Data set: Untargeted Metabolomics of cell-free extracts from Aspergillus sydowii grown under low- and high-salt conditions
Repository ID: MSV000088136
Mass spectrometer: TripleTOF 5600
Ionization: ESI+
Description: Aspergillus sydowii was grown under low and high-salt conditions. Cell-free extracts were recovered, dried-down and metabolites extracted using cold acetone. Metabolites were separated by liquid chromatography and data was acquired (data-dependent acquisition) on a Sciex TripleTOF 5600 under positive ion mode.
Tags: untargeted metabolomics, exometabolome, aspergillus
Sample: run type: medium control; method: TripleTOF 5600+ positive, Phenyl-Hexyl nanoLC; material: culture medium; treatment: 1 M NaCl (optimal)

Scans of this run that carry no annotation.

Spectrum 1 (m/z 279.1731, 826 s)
270.1919 = 10
253.1674 = 5
239.1517 = 22
232.1413 = 8
215.1152 = 6
213.0584 = 40
205.0869 = 11
185.1047 = 8
165.0919 = 20
149.0965 = 46
149.0234 = 100
121.1019 = 15
119.0852 = 9
86.0978 = 7

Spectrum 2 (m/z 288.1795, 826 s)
288.1756 = 100
270.0965 = 4
242.2091 = 3
202.1190 = 3
202.1070 = 8
184.1343 = 2
165.9017 = 2
156.1393 = 40
138.1274 = 2
133.0486 = 2
123.1198 = 24
115.0368 = 4
100.0759 = 22
81.0717 = 4
74.0592 = 9
72.0817 = 3

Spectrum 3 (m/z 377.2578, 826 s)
377.2597 = 100
361.1745 = 6
345.2380 = 17
324.2196 = 8
316.0320 = 5
315.1690 = 6
313.2042 = 5
303.2128 = 5
302.1921 = 9
285.1872 = 6
285.1782 = 5
284.6898 = 6
284.1942 = 14
256.8348 = 5
250.1560 = 8
249.1424 = 14
203.1087 = 5
202.1049 = 43
193.1389 = 29
123.1184 = 26
102.0906 = 10
83.0934 = 5

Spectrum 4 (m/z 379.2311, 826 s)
379.2311 = 100
369.2383 = 6
361.1444 = 7
324.2100 = 6
289.1820 = 6
285.1911 = 11
284.1908 = 10
272.1696 = 65
271.1746 = 7
260.1483 = 22
246.1335 = 8
245.1441 = 7
216.1248 = 40
203.1134 = 10
202.1092 = 47
193.1094 = 10
184.1347 = 10
165.1088 = 14
156.1040 = 6
143.0960 = 8
123.1173 = 20
81.0702 = 7

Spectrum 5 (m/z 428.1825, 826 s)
416.2361 = 6
387.1872 = 8
367.2501 = 5
324.2299 = 5
313.1710 = 5
284.6863 = 6
263.1011 = 29
245.1471 = 5
235.1090 = 100
227.0579 = 5
218.0769 = 4
216.1295 = 7
202.1100 = 11
166.0850 = 8
143.0937 = 6
123.1159 = 5
120.0811 = 8

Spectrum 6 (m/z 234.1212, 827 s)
219.1024 = 4
218.9977 = 6
217.1132 = 7
216.1467 = 4
216.1067 = 6
192.0125 = 6
190.0252 = 4
189.9923 = 4
188.9844 = 100
188.0854 = 5
188.0128 = 29
175.9753 = 8
160.9897 = 13
160.9541 = 12
159.9489 = 5
158.9745 = 29
146.9724 = 8
146.0596 = 21
142.9400 = 6
132.9632 = 6

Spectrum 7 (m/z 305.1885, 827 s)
305.1858 = 87
288.1206 = 5
287.1328 = 14
284.1863 = 10
271.1749 = 7
269.1423 = 7
259.1201 = 11
245.1528 = 6
245.1403 = 5
243.1513 = 16
227.1426 = 8
216.1216 = 17
203.1065 = 5
202.1056 = 32
192.1021 = 100
189.1288 = 13
184.1352 = 11
156.1030 = 9
146.0975 = 11
143.0949 = 14
123.1192 = 17
112.1107 = 6

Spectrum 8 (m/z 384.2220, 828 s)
366.2396 = 13
366.2013 = 43
348.2035 = 9
348.1818 = 16
346.1530 = 21
327.2333 = 20
324.2134 = 11
320.0130 = 17
302.1958 = 15
285.1760 = 17
284.1823 = 31
270.1675 = 14
245.1483 = 33
227.1364 = 17
203.1052 = 11
202.1083 = 100
193.1390 = 17
145.0473 = 14
143.0946 = 27
123.1148 = 16
95.0865 = 12
81.0711 = 10

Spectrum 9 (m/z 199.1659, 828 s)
199.1664 = 73
181.1249 = 11
181.0740 = 18
169.0806 = 5
157.9770 = 48
157.0753 = 8
157.0638 = 5
153.0953 = 8
141.0344 = 19
125.1042 = 9
111.1165 = 100
111.0409 = 39
99.0883 = 8
69.0717 = 25
55.0560 = 5

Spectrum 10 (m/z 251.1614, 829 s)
233.1926 = 10
233.1642 = 8
233.1368 = 100
233.0728 = 9
215.1278 = 9
209.0799 = 15
205.0851 = 8
205.0412 = 6
191.1447 = 7
187.0834 = 6
177.0583 = 9
169.1243 = 9
163.1156 = 12
163.0196 = 6
159.0087 = 8
149.0221 = 18
139.0378 = 53
121.0294 = 16
120.0461 = 8
117.0705 = 7
86.0978 = 6
75.0261 = 10

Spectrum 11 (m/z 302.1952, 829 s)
302.1981 = 100
285.1887 = 13
284.1921 = 7
284.1763 = 13
284.1404 = 14
268.1567 = 12
267.1689 = 7
245.1499 = 8
243.1772 = 12
243.1498 = 7
216.1232 = 7
203.1494 = 6
202.1099 = 32
200.1372 = 5
175.1151 = 5
170.1220 = 9
169.1006 = 8
166.0860 = 5
145.0554 = 7
145.0456 = 8
142.1626 = 6
123.1180 = 19

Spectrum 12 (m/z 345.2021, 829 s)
328.1566 = 31
327.1823 = 10
327.0960 = 31
309.0797 = 15
291.1899 = 14
285.1891 = 24
284.1905 = 5
250.1576 = 11
245.1507 = 29
244.1583 = 13
216.1162 = 12
202.1076 = 100
197.0783 = 8
184.1339 = 11
155.1090 = 14
146.0511 = 10
145.0498 = 22
143.0918 = 25
136.0634 = 7
123.1169 = 25
99.0454 = 17
81.0700 = 10

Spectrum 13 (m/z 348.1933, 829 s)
348.1983 = 100
337.1926 = 4
330.0990 = 3
305.1930 = 2
285.1890 = 4
284.1885 = 12
245.1478 = 6
227.1410 = 6
217.1160 = 3
216.1214 = 5
203.1105 = 3
202.1087 = 32
190.1298 = 4
184.1355 = 4
151.1077 = 3
145.0485 = 8
143.0962 = 7
123.1180 = 11
120.0580 = 18
102.0903 = 2
84.0810 = 3
81.0716 = 3

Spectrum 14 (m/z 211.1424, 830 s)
211.1445 = 100
193.1595 = 2
193.1295 = 10
193.1001 = 2
183.1476 = 4
175.1452 = 2
175.1097 = 2
169.0639 = 5
165.1369 = 3
165.0905 = 5
165.0753 = 1
155.1018 = 1
149.0932 = 2
147.1160 = 2
147.0830 = 2
141.0178 = 2
137.0934 = 2
133.1014 = 2
123.1161 = 1
121.1027 = 2
119.0854 = 1
70.0677 = 2

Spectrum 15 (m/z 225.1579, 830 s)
209.0311 = 45
207.1483 = 100
207.1157 = 23
197.1663 = 34
197.1607 = 9
197.1384 = 14
197.0746 = 11
184.0465 = 9
183.1082 = 35
179.0660 = 22
179.0300 = 37
177.1337 = 56
165.1416 = 19
155.0815 = 12
151.0338 = 42
123.0018 = 58

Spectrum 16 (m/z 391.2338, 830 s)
373.2366 = 11
363.1907 = 15
337.1853 = 21
325.2222 = 14
324.2154 = 24
311.1897 = 14
296.1057 = 25
285.1970 = 31
284.6966 = 20
279.1595 = 16
250.1533 = 18
245.1476 = 36
227.1368 = 20
216.1274 = 17
213.1611 = 14
202.1075 = 88
184.1384 = 13
167.0344 = 22
149.0230 = 100
143.0930 = 30
133.0908 = 22
123.1157 = 21

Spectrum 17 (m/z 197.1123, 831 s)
179.1117 = 79
179.0950 = 42
179.0633 = 10
155.9694 = 20
151.0411 = 29
151.0311 = 39
141.0863 = 56
137.0931 = 28
133.0977 = 18
123.1175 = 17
123.0010 = 100
119.0475 = 26

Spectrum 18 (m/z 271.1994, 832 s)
253.1423 = 20
253.1116 = 40
229.1079 = 10
229.0876 = 14
217.1148 = 14
213.0882 = 14
201.0614 = 9
197.1614 = 9
197.1276 = 40
193.1378 = 13
188.9812 = 9
183.0473 = 19
179.1077 = 8
174.1500 = 85
169.1344 = 90
163.1447 = 12
123.1160 = 7
109.1026 = 7
70.0653 = 100

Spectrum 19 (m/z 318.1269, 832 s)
300.1237 = 16
284.1950 = 26
273.1430 = 18
273.1139 = 40
272.1071 = 10
270.1247 = 100
245.1445 = 23
218.9909 = 7
202.1072 = 72
190.1295 = 10
170.0635 = 10
162.0797 = 9
156.0789 = 10
155.0800 = 9
145.0511 = 7
144.0673 = 14
143.0929 = 14
142.1521 = 8
130.0663 = 63
124.1175 = 8
123.1182 = 10
81.0720 = 9

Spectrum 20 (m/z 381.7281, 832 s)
346.1475 = 21
336.0520 = 23
310.1892 = 44
309.8505 = 30
251.1562 = 41
246.1470 = 17
245.1457 = 24
238.8105 = 17
227.1461 = 17
218.1287 = 15
217.1262 = 24
216.1242 = 57
203.1151 = 24
202.1075 = 100
184.1308 = 20
166.0913 = 19
159.0643 = 16
145.0499 = 19
144.0781 = 32
143.0941 = 32
124.1201 = 16
123.1169 = 34

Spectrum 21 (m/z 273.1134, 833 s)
273.1174 = 100
255.1740 = 10
255.1398 = 2
255.1013 = 4
245.1837 = 3
241.0974 = 3
227.1732 = 5
225.0813 = 2
215.0732 = 12
209.0643 = 10
202.1122 = 5
199.1854 = 4
197.0784 = 5
197.0621 = 4
183.0523 = 3
168.0796 = 5
160.1392 = 5
160.1272 = 3
151.0207 = 6
143.0936 = 2
132.1003 = 21
86.0983 = 10

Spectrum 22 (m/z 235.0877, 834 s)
235.0883 = 100
217.2227 = 1
217.1982 = 5
207.1035 = 1
207.0928 = 1
206.0762 = 1
189.9819 = 1
188.9900 = 2
179.1066 = 1
175.1555 = 2

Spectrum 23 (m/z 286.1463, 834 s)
286.1481 = 100
284.1828 = 3
284.1476 = 2
268.2007 = 3
268.1196 = 3
202.1161 = 2
202.1038 = 2
171.0617 = 5
155.0711 = 2
133.0863 = 2
132.0701 = 9
131.0704 = 17
130.0634 = 43

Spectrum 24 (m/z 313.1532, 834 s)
303.2126 = 5
284.6920 = 7
284.1807 = 5
267.1579 = 6
259.2103 = 5
250.1580 = 8
245.1587 = 6
245.1366 = 6
227.1440 = 6
206.1574 = 8
202.1053 = 35
184.1346 = 9
167.0839 = 9
166.0961 = 6
166.0849 = 19
143.0929 = 15
123.1193 = 20
120.0802 = 100
84.0806 = 4
81.0730 = 6

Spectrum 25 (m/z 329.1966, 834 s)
311.1860 = 5
293.1995 = 6
285.1886 = 5
284.6884 = 4
284.1402 = 100
283.1368 = 5
271.2630 = 12
255.1167 = 4
202.1100 = 19
170.1480 = 5
145.0485 = 5
137.0612 = 5
130.0641 = 12
123.1154 = 9

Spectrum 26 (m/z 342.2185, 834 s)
324.2217 = 13
324.1082 = 13
284.6917 = 12
284.1889 = 11
284.1390 = 31
271.1795 = 14
258.1736 = 20
256.8289 = 17
246.1519 = 12
245.1503 = 26
244.1672 = 17
243.1483 = 20
228.1307 = 11
216.1245 = 23
202.1084 = 100
190.1260 = 32
156.1026 = 13
145.0461 = 12
143.0953 = 39
130.0668 = 15
123.1179 = 25
81.0702 = 11

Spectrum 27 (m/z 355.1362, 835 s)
355.1338 = 52
346.1490 = 9
337.1453 = 18
319.2150 = 17
314.0685 = 20
309.1349 = 9
299.1266 = 82
298.1151 = 9
282.1257 = 15
268.9926 = 10
267.0034 = 100
241.1262 = 8
237.1446 = 8
206.1538 = 7
202.1053 = 45
193.1445 = 12
154.0745 = 95
146.0600 = 13
145.0549 = 18
143.0932 = 9
123.1182 = 20
73.0485 = 11

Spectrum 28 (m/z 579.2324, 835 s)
579.2377 = 100
561.2218 = 4
561.1926 = 6
535.2402 = 9
482.1902 = 65
465.1683 = 13
454.2013 = 5
454.1806 = 6
437.1572 = 4
427.1768 = 97
425.1625 = 40
413.1568 = 7
407.1504 = 14
328.1228 = 6
298.1237 = 20
296.0974 = 8
284.1380 = 9
282.1392 = 9
282.1168 = 11
280.1082 = 6
273.1149 = 6
273.0929 = 7

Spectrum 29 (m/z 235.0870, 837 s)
235.0887 = 100
218.1161 = 3
217.1921 = 8
217.1302 = 3
217.0627 = 1
207.0996 = 4
190.1290 = 3
189.9954 = 2
189.9825 = 1
189.1702 = 1
189.0185 = 1
188.9827 = 4
179.1199 = 1
179.1038 = 1
177.1669 = 2
175.1643 = 1
175.1438 = 2
175.1139 = 2
157.0707 = 1
147.1167 = 1
147.0741 = 1
118.0677 = 1

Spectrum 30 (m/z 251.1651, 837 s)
233.1477 = 100
215.1432 = 12
214.0594 = 11
213.0600 = 14
205.1553 = 7
205.0842 = 15
193.1196 = 12
177.1347 = 7
176.1224 = 21
175.1192 = 46
173.0985 = 9
166.0974 = 10
165.0899 = 9
159.1132 = 7
157.1037 = 12
150.0986 = 19
149.0972 = 38
149.0226 = 9
147.1168 = 7
139.0401 = 17
121.1010 = 14
119.0863 = 10
